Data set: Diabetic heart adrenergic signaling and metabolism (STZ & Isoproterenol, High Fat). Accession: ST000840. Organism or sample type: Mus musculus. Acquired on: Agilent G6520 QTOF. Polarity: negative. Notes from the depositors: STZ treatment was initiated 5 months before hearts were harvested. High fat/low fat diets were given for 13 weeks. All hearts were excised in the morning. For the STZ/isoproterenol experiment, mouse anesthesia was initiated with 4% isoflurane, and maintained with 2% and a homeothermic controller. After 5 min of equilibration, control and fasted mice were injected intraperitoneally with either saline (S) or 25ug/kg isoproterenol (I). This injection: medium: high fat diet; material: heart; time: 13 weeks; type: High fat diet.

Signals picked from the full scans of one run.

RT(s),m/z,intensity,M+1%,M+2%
1299,756.022,1.5e3,-,-
1299,1067.071,1.3e3,-,-
1299,422.948,9.7e2,-,-
1300,432.989,1.3e3,-,-
1300,735.022,1.1e3,-,-
1300,747.302,1.1e3,-,-
1300,136.028,1.0e3,-,-
1301,192.983,1.7e3,-,-
1301,698.071,1.6e3,-,-
1301,1045.110,1.6e3,33,-
1301,1103.043,1.3e3,-,-
1301,388.984,1.3e3,-,-
1301,737.020,1.1e3,-,-
1301,720.021,9.5e2,-,-
1301,482.954,8.7e2,-,-
1301,306.981,8.5e2,-,-
1302,739.029,4.0e3,32,-
1302,420.956,1.5e3,-,-
1302,505.976,9.8e2,-,-
1302,1082.064,9.1e2,-,-
1303,1087.066,1.9e3,62,-
1303,528.974,1.7e3,-,-
1303,1089.046,9.4e2,-,-
1303,705.115,9.0e2,-,-
1303,757.015,8.8e2,-,-
1304,577.042,4.6e3,26,-
1304,451.000,3.6e3,24,-
1304,703.052,2.1e3,-,-
1304,386.984,1.7e3,-,-
1304,658.930,1.6e3,-,-
1304,371.012,1.5e3,-,-
1305,407.993,2.9e3,-,-
1305,267.064,2.2e3,-,-
1305,588.940,1.6e3,-,-
1305,484.965,1.5e3,25,47
1306,719.033,2.6e3,-,-
1306,1081.061,2.6e3,-,-
1306,734.024,2.5e3,-,-
1306,442.939,1.5e3,-,-
1307,755.017,4.6e3,-,-
1307,559.048,8.6e2,-,-
1307,705.108,8.6e2,-,-
1308,504.974,4.5e3,-,-
1308,1044.108,4.1e3,-,-
1308,466.976,2.8e3,-,-
1308,462.949,8.5e2,-,-
1309,426.986,3.1e3,-,-
1309,510.964,2.4e3,-,-
1309,408.992,1.2e3,-,-
1310,777.000,1.2e3,-,-
1311,138.973,1.5e3,-,-
1312,1067.078,1.2e3,-,-
1312,405.989,1.1e3,-,-
1313,373.023,1.1e3,-,-
1314,422.952,8.9e2,-,-
1316,177.888,2.2e3,-,-
1316,178.880,2.2e3,-,-
1316,351.848,1.5e3,-,-
1316,192.979,1.1e3,-,-
1316,174.895,8.7e2,-,-
1317,524.929,2.3e3,39,-
1317,428.825,1.1e3,-,-
1317,449.996,1.0e3,-,-
1317,132.895,8.7e2,-,-
1318,196.896,4.7e3,-,-
1318,274.872,3.8e3,-,-
1318,192.903,2.7e3,-,-
1318,159.886,2.5e3,-,-
1318,135.889,2.1e3,-,-
1319,270.880,1.6e3,-,-
1319,117.923,8.6e2,-,-
1320,426.978,2.2e3,-,-
1320,352.847,1.2e3,-,-
1324,210.921,9.2e2,-,-
1326,637.095,2.7e3,29,-
1326,404.118,1.0e3,-,-
1327,114.998,1.3e3,-,-
1327,311.037,1.2e3,-,-
1327,241.012,8.5e2,-,-
1328,155.039,4.0e3,11,-
1328,646.098,2.7e3,22,-
1328,202.025,2.0e3,-,-
1328,303.072,1.9e3,-,-
1328,325.096,1.4e3,-,-
1328,389.055,1.3e3,-,-
1328,96.004,1.2e3,-,-
1328,173.048,1.0e3,-,-
1328,285.063,8.6e2,-,-
1329,132.024,3.1e3,-,-
1329,168.023,2.1e3,-,-
1329,227.060,1.7e3,-,-
1329,668.079,9.8e2,-,-
1330,684.120,3.4e3,31,-
1330,397.989,2.4e3,-,-
1330,124.002,1.4e3,-,-
1330,369.552,1.3e3,-,-
1330,704.092,1.3e3,-,-
1330,422.074,8.9e2,-,-
1331,684.115,3.6e3,29,-
1331,331.563,1.9e3,36,-
